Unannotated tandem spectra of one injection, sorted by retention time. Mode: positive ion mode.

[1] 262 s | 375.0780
87.1045 200
101.1184 200
131.9753 200
133.0398 200
160.9772 200
162.0094 200
188.0146 200
200.9860 200
202.0393 200
226.0175 400
228.0015 200
243.0498 200
243.9731 200
245.9858 200
255.0543 200
256.9701 999
272.0239 400
274.0210 400
274.9034 200
281.0234 200
281.2025 200
283.0461 200
284.0258 200
285.9689 200
289.9922 200
291.2020 200
295.0446 200
299.0071 200
315.0391 200
315.7704 200
315.9627 200
327.0169 200
328.0164 200
330.0916 200
339.1276 200
375.0751 999

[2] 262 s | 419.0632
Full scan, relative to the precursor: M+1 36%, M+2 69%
56.9609 122
57.0712 122
71.0938 122
85.1041 243
117.1182 122
149.0290 365
150.0584 122
159.2043 122
188.0108 122
196.0240 122
211.9646 122
216.9554 122
242.0080 122
243.9731 122
256.0338 243
256.9814 122
260.9731 243
263.0159 122
270.0111 243
288.0283 243
288.1857 122
290.9359 122
301.1641 122
305.9879 122
315.9827 122
318.0170 122
329.0812 122
330.0150 122
334.7087 122
341.0169 122
342.1234 122
345.9997 122
357.0636 243
359.0447 487
401.1129 999
419.0613 733

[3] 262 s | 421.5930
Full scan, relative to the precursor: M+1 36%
99.0558 109
151.0327 109
154.1924 109
159.9340 109
181.9537 109
214.9562 109
224.1641 109
236.0827 109
255.0700 109
256.9656 109
272.8869 93
273.0517 109
273.7768 93
274.0884 93
274.9034 93
275.9716 93
282.0397 217
297.9582 109
308.0736 93
314.9294 93
315.0565 93
316.0027 93
336.9081 109
339.0707 217
347.0671 999
347.3237 217
349.3775 109
349.9005 109
356.0445 543
357.0822 109
358.0760 109
359.0607 109
362.0308 435
388.4583 109
401.1185 217
419.0642 109

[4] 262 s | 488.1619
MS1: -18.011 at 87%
112.8610 53
114.0346 53
114.9413 53
154.0389 53
207.9854 53
211.0550 53
256.9634 53
310.1987 45
311.0780 45
312.0132 45
313.0616 45
313.7607 45
323.0896 53
330.0533 105
337.0732 158
338.0751 105
339.1147 158
345.1036 53
346.0023 210
347.0776 53
348.0601 210
356.0817 53
357.0423 53
362.0281 53
363.0851 45
364.0337 45
365.0614 45
372.8520 53
375.0805 53
381.9186 53
426.0147 53
427.9953 53
435.0485 53
447.0963 53
452.5240 53
488.1627 999

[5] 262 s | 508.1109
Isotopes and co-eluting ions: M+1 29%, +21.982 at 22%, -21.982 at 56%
50.9781 59
97.8886 59
167.0423 59
172.0396 59
174.0417 59
174.1697 59
209.9926 59
241.9643 59
263.7366 59
282.9657 59
286.1162 59
307.1961 59
323.0820 59
339.0603 59
345.9866 59
346.9676 59
348.0601 59
349.9136 59
356.0525 59
357.0583 59
359.0554 178
359.8361 59
368.9005 59
377.0591 59
414.2792 59
433.5226 59
442.2362 59
446.0658 59
448.1072 59
467.0699 59
487.9888 59
488.1565 178
490.1395 178
504.2849 59
506.1328 59
508.1140 999

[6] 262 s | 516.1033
53.9471 75
58.0479 75
112.9745 75
125.1400 75
172.0451 75
177.8520 75
256.9769 151
267.2011 75
272.1213 75
309.8992 75
310.0502 75
320.1634 75
325.1161 75
359.0820 75
367.0054 75
378.0531 75
383.8518 65
384.0253 75
384.3311 65
385.1167 75
385.9307 65
386.8009 65
387.9709 65
389.0263 65
389.4505 65
391.4583 65
414.1219 75
414.9660 377
431.8914 75
445.9560 75
456.1997 75
480.1567 75
483.9860 151
484.1066 75
508.1108 151
516.1093 999

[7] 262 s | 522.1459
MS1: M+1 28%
55.8904 50
104.1108 50
132.1061 50
171.0695 50
184.0831 50
195.9316 50
227.0921 50
239.9921 50
256.9792 50
291.3148 50
321.7748 50
344.0210 50
347.6931 100
357.0450 50
358.1160 50
367.0377 50
368.0508 50
373.0881 100
391.1164 50
402.0760 50
409.4363 50
410.9563 43
415.7221 43
415.9514 43
417.0901 43
418.0061 43
420.1322 43
421.0574 43
448.0329 50
459.9836 50
461.4467 50
461.9600 50
509.7594 50
516.0869 150
516.6075 50
522.1483 999

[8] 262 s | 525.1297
69.8962 500
135.9834 500
186.8064 500
219.1468 500
228.0015 500
296.3375 500
301.0299 500
346.1173 500
357.9670 428
358.4032 500
359.1006 500
360.2654 428
361.0901 428
376.0801 500
376.2845 999
384.3779 500
391.0524 428
394.0345 500
395.6850 428
397.8882 428
399.1001 500
401.2311 428
401.7295 428
403.0940 500
404.2150 428
404.7209 428
405.0037 428
464.1828 500
465.0492 500
476.3242 500
490.0773 500
502.5852 500
506.1138 500
507.1260 500
522.1644 999
522.6526 500

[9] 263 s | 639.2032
47.9675 137
87.8709 137
162.9643 137
291.2980 137
306.1526 137
321.8000 137
433.9851 118
438.9294 118
439.2651 118
440.8217 118
446.3211 118
447.7771 118
451.1767 118
451.8397 118
465.8011 137
469.1161 137
473.1030 137
481.1303 137
490.1395 999
496.8894 118
500.4451 118
507.0976 137
508.1203 274
514.1922 137
515.1041 137
525.0941 137
525.5676 137
526.1219 137
535.0435 137
555.4874 137
579.1319 274
608.1494 137
608.5862 137
609.1202 137
611.2066 137
621.1138 137

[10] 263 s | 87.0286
40.0259 285
40.9470 285
42.0451 333
43.0526 285
44.0551 333
44.9797 333
46.0720 285
48.0551 285
54.0194 285
56.0587 285
57.0543 666
58.0661 333
59.0544 333
60.0533 285
61.9776 285
66.9115 285
70.9967 999
72.0104 333
74.9205 285
76.9830 285
78.9548 285
80.0852 285
82.9745 285

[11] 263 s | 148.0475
44.0495 44
45.0363 44
46.9952 294
60.0805 44
74.0073 999
88.0225 95
89.0460 44
102.0050 158

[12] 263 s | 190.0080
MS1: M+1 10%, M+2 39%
44.0505 250
56.9672 500
62.9785 250
71.0713 500
71.9555 250
74.0073 999
86.1014 500
88.0251 250
88.9518 250
92.0966 250
100.9517 500
102.0930 250
119.0684 250
131.0374 214
132.0496 214
133.1614 214
134.8501 214
138.9675 214
139.0984 214
140.9277 214
141.1346 214
141.9824 214
144.0007 214
146.1284 250
149.0341 250
152.8655 214
152.9906 214
154.8353 214
156.0636 250
156.1830 214
158.1969 214
161.0699 250
163.8787 214
165.8474 214
167.0350 214
168.0154 214

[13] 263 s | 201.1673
55.0572 62
59.9357 62
71.9543 62
83.0501 329
87.9368 62
98.9775 999
99.9798 353
100.9701 62
111.0084 124
119.0715 155
120.0812 124
128.9639 93
141.0478 62
142.0879 155
146.9603 62
155.0487 275

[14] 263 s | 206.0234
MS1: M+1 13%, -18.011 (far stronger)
83.0001 999
92.0629 80
98.9803 120
99.9812 80
101.0110 159
111.0069 306
118.0707 159
119.0700 572
124.0278 331
131.0695 120
132.0835 80
133.0852 159
143.0713 80
144.0816 120
145.0888 159
146.0587 80
147.0728 159
160.0993 80
171.0714 80
189.0818 80

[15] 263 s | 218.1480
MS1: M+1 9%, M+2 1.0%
85.0315 999

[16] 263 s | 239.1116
57.0330 41
85.0315 999
98.9775 318

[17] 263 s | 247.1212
56.0503 144
70.0690 999
81.9981 288
91.0571 288
98.9789 577
99.9699 144
103.9302 144
104.9917 144
109.9949 144
115.9742 144
117.9256 144
131.9430 144
136.0670 433
141.9991 144
144.0277 144
144.9382 124
145.9246 124
146.9467 144
148.0595 124
148.9226 124
150.1566 124
153.1071 124
153.8454 124
154.9542 124
155.1677 124
155.9653 124
159.0217 288
159.9766 144
161.9826 144
164.1775 124
165.8492 124
167.1240 124
170.0546 144
171.9935 124
188.0146 144
198.9747 144

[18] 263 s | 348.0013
56.9630 250
70.0619 250
85.9645 250
86.0988 500
98.9775 999
114.9398 250
120.9359 250
124.0356 250
129.9297 250
132.1029 250
136.0654 500
143.9922 250
154.9315 250
170.0710 250
178.9858 250
187.9549 250
198.9846 250
202.9332 250
204.7893 250
207.9813 250
209.9743 250
214.9686 250
216.1054 250
216.9698 250
222.0063 250
223.9327 250
230.0881 500
232.9084 214
235.9554 214
245.0455 250
253.8348 250
256.0068 250
256.9836 500
269.9695 250
271.0420 500
307.1444 250

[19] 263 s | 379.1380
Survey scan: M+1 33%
54.9905 41
56.9651 41
82.0019 41
110.9862 41
119.9565 41
140.9393 41
141.9975 82
143.0040 82
144.0226 82
152.8377 41
170.0601 41
170.9813 41
172.9256 41
175.1262 41
179.0893 41
188.0127 999
189.0200 41
204.0318 41
206.0220 82
207.0136 41
214.1019 123
214.9582 82
229.0553 41
230.0838 41
231.0590 41
231.9892 41
241.8091 41
247.0250 41
248.0355 164
256.9701 41
260.9663 41
302.0793 123
319.1131 481
321.1197 82
334.7885 82
337.0603 82

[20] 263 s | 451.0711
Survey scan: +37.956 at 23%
77.9962 90
79.9771 90
84.8644 105
130.0162 105
146.0995 105
153.8314 105
188.0108 315
206.0220 210
207.0986 105
230.0369 105
261.9867 210
285.9499 105
287.0060 105
287.9854 210
298.7957 105
298.9974 105
303.9949 315
319.1131 420
320.1005 210
328.0495 105
331.0217 105
336.9520 105
347.0514 105
350.0030 105
351.3268 105
356.0710 105
360.0120 315
372.9062 105
389.1289 105
390.9024 105
391.1080 105
410.0479 105
433.0779 105
436.5301 105
437.1939 105
451.0663 999

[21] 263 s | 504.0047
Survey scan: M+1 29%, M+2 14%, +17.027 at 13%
74.0617 139
86.0988 139
92.9103 139
109.0052 139
126.1198 139
177.8745 139
195.0140 139
214.9768 139
256.9859 139
260.2199 139
273.0587 139
303.9802 139
312.9323 139
315.1514 139
318.3278 139
322.9229 139
329.2827 139
338.0880 139
339.1328 139
346.0075 999
347.0566 139
350.6922 139
353.7227 139
355.0826 278
356.0498 139
359.1060 139
361.4080 139
362.0308 278
364.0632 278
373.0908 139
401.0256 278
402.1155 139
404.2997 278
431.7336 278
451.0633 417
504.0040 417

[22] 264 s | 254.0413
63.9324 250
71.9544 500
72.9437 250
82.0058 250
96.0109 250
98.9804 999
102.9269 250
103.9274 500
104.0593 749
120.0890 250
124.0499 500
126.0378 250
146.0147 250
154.9421 250
163.1996 250
169.0007 250
172.0324 500
172.9479 500
174.9032 214
177.8372 214
178.0265 214
178.1578 214
178.8695 214
180.0744 214
181.9425 214
182.8707 214
183.8869 214
184.7952 214
185.7842 214
185.9260 214
188.0091 250
188.8695 214
190.0534 250
211.8502 250
214.9605 749
236.0571 250

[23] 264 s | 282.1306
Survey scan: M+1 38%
61.0101 48
86.0989 48
98.9804 546
141.8737 48
150.0792 999
152.0761 72
154.0565 48
178.0172 48
199.9852 48
204.0501 48
240.9971 213
270.0529 48
280.1315 48

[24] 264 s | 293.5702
67.0622 333
71.0110 333
72.9617 333
98.9804 999
124.0514 333
144.0362 333
150.0844 666
154.0408 333
170.0584 666
185.1966 333
187.0430 666
187.9937 333
189.0395 285
192.0678 285
192.9960 285
193.1542 285
197.9533 333
199.0185 285
199.2446 285
200.8228 285
204.0280 285
204.1806 285
204.7674 285
204.9907 285
206.1029 285
208.8072 285
210.0193 285
211.0900 285
212.0036 285
212.7778 285
214.9708 285
217.0177 333
217.9545 285
219.0035 333
241.0036 333
256.9749 333

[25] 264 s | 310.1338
45.0354 200
56.9652 400
59.0513 200
72.0367 200
81.9982 200
84.9072 200
86.0989 400
98.8672 200
98.9832 200
101.0620 200
111.0648 200
126.0394 200
132.0998 200
136.0819 200
139.0356 200
140.0500 400
143.9991 200
152.0432 200
152.9213 200
156.9516 200
162.0311 200
170.0529 999
171.0532 200
179.0349 799
180.0782 400
182.9847 200
184.0032 200
188.0110 400
189.0646 200
190.0165 599
198.0858 200
202.0076 200
206.0202 200
209.0347 400
210.0316 200
228.0506 400

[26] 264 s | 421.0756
102.0165 999
104.9975 500
127.8683 500
170.0547 500
188.0206 500
198.9868 500
216.9845 500
231.2024 500
250.0162 500
255.9846 500
262.9843 500
282.1250 428
283.9692 500
285.1996 428
287.0349 428
289.1148 428
290.0380 428
295.0183 428
295.2453 500
300.2748 428
301.1717 500
319.1587 500
322.0374 500
339.0814 500
347.0989 500
356.0529 999
359.0930 500
361.0398 500
362.0499 500
379.9934 500
385.1171 500
391.1195 500
391.8954 500
399.1173 500
403.1029 500
421.0809 500

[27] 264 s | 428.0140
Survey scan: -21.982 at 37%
100.0164 92
102.9526 92
103.9145 92
104.0550 92
150.0655 214
154.0338 107
160.9613 107
188.0110 107
210.0601 214
256.9704 107
270.0183 604
281.0166 107
286.0357 107
288.9261 214
309.0417 92
325.0531 107
328.0499 107
329.0433 107
331.3340 92
331.6820 92
332.0251 92
336.3541 92
338.0186 107
341.0899 92
342.0250 92
342.9431 92
344.1022 107
346.0079 999
359.0584 107
364.0180 107
368.0484 107
370.0111 107
387.0639 214
392.9784 107
413.5048 107
417.0187 107

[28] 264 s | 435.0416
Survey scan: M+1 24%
70.0655 250
116.0742 250
166.0866 250
169.1433 500
214.9646 250
218.1454 500
236.2169 250
246.0301 250
256.7451 250
256.9771 500
269.1299 250
270.0067 500
271.9871 250
280.1127 250
286.0405 250
288.0143 250
290.0356 250
302.1114 250
303.9928 999
304.1447 749
308.0345 250
315.0918 250
317.0306 250
331.0859 250
340.0914 250
343.0732 250
344.0813 250
346.0157 500
354.1381 250
357.1038 250
368.0322 250
369.9165 250
374.9448 250
375.0782 250
391.1001 500
417.0905 749

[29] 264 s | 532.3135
104.9687 77
143.0210 154
175.1226 77
236.7399 77
261.1346 77
270.0183 77
271.1973 77
295.0497 77
316.7704 77
329.2397 77
345.9582 77
346.9784 77
358.1855 77
378.1437 77
383.1559 77
394.2079 66
401.1104 154
402.3104 66
403.0182 66
404.8429 66
406.1078 66
408.4335 66
409.4566 66
413.8992 66
414.0136 66
414.9950 66
417.0934 66
419.9022 66
428.0626 77
435.1017 154
472.1777 386
480.5360 77
490.2022 154
491.1486 77
514.1163 77
532.3071 999

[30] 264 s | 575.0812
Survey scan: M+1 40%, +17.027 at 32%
126.1215 115
150.0603 115
215.2388 115
252.8374 115
299.9608 115
346.0183 229
358.0551 115
364.9947 115
400.0613 115
401.1245 115
401.9694 115
417.0991 115
426.9961 115
428.9120 115
437.4853 98
438.4735 98
439.2272 98
439.4717 98
439.6691 98
440.1231 115
441.2560 98
442.9492 98
455.0242 115
466.1747 115
470.9203 229
474.0118 115
482.9667 115
485.5800 115
496.1696 115
515.1141 229
516.4898 115
531.0952 115
532.3234 229
533.9101 229
573.2963 115
575.0778 999

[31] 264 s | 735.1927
102.0676 95
209.2095 95
420.3314 95
456.7166 95
470.9539 95
532.9753 95
542.0233 81
546.4034 81
550.6032 81
554.0381 81
554.6371 81
555.9584 81
560.5640 95
561.1498 81
564.4672 81
567.1917 81
567.5332 81
568.5950 81
569.1414 81
569.5773 81
571.3093 81
575.0778 189
580.1136 81
581.4041 81
581.7803 81
631.0343 95
673.1248 95
673.9965 95
675.0513 95
682.9614 95
691.0173 95
704.1236 95
705.6608 95
714.5101 95
717.2626 95
735.1951 999

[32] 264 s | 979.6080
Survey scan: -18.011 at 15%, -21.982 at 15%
41.9586 81
48.9606 81
115.9229 69
116.9328 69
232.1201 81
328.1008 81
355.9044 81
396.3734 81
547.2809 81
639.6351 81
659.8928 81
696.3474 69
697.0114 69
705.7430 69
706.7850 69
720.7937 69
725.9872 69
726.1122 69
728.2231 69
731.6821 69
734.8560 69
735.1837 403
735.5190 81
736.2281 69
737.6588 69
738.4224 81
760.2153 81
884.1918 81
898.9713 81
918.6591 81
919.2512 81
938.5041 81
949.6838 81
957.2346 81
970.9232 81
979.6044 999

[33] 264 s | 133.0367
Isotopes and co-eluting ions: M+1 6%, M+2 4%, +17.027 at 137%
40.0269 84
41.0397 648
42.0451 169
43.0563 126
44.0533 711
44.9816 581
46.9982 42
49.0157 42
53.0437 84
56.0566 84
57.0596 126
58.0672 126
58.9973 306
61.0123 716
67.0576 42
69.0727 169
70.0761 664
71.0003 126
72.0057 402
73.1010 42
77.0114 42
85.0122 84
86.1015 169
87.1020 999

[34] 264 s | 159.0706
54.9864 292
61.0112 74
70.0773 49
71.9520 283
87.1007 74
98.9790 999
105.0724 49
115.0590 163
117.0605 199
130.0708 138
132.0853 194
142.0696 99

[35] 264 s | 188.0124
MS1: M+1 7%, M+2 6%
54.9864 93
56.9652 233
58.0630 47
58.9940 93
61.0145 47
66.9771 47
71.9544 233
72.0832 233
72.9509 47
79.9834 93
81.9982 233
84.9616 47
86.9591 93
87.9316 47
91.0571 93
98.9790 187
100.0797 140
102.9341 47
103.9289 187
107.0858 47
115.0575 187
116.0485 93
117.0742 47
118.0662 999
119.8919 47
124.9892 47
127.0528 47
128.0511 47
132.0901 47
142.0663 93
143.0764 187
144.0885 140
146.0606 140
146.9247 93
155.0646 47
170.0749 47

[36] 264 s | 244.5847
56.9631 45
67.9803 225
81.9969 45
83.9813 45
97.0631 45
98.9790 999
102.0094 45
102.9697 259
112.9253 45
142.0428 68
154.9369 45
178.2122 45
186.0276 68
190.0282 45

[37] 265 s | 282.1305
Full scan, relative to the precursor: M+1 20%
98.9762 890
112.0772 40
134.1054 40
150.0792 999
152.0692 40
169.0702 40
214.9605 40
240.9949 259
270.0737 40

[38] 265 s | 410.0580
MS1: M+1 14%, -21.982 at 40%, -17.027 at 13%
214.9605 259
252.0603 84
328.0473 999
346.0654 50

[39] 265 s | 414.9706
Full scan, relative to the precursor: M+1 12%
86.0963 40
98.9790 80
105.0523 40
142.0060 40
142.9370 40
154.9089 40
183.1559 80
197.1119 40
198.9888 40
211.1553 80
214.9585 80
226.8848 40
230.0776 40
235.0562 40
243.0588 40
244.0260 80
245.0259 80
252.0425 40
256.9771 999
264.0474 40
268.9870 40
270.0645 120
270.8850 40
272.1911 40
274.9852 120
276.9089 40
284.0497 40
285.9953 40
289.0647 80
312.0656 160
313.9453 40
314.0773 80
316.2129 40
328.0499 249
329.1096 40
357.1170 80

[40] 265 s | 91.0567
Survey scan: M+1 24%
40.0136 856
42.0388 856
44.9609 856
49.9946 856
51.0153 856
51.9055 856
60.9070 856
62.0176 856
62.8994 856
63.0243 856
65.0429 999
67.9131 856
73.9107 856
75.9753 856
82.8863 856
86.9814 856
87.9804 856

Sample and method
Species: Homo sapiens
Mass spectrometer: ABI Sciex 6600 TripleTOF
This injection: material: breast cancer cells; genotype: YEATS5 knockdown; strain: MCF-7; chromatography: Reversed phase; ACQUITY UPLC BEH Amide (100 x 2.1mm,1.7um); sample source: MCF-7 cell
Dataset: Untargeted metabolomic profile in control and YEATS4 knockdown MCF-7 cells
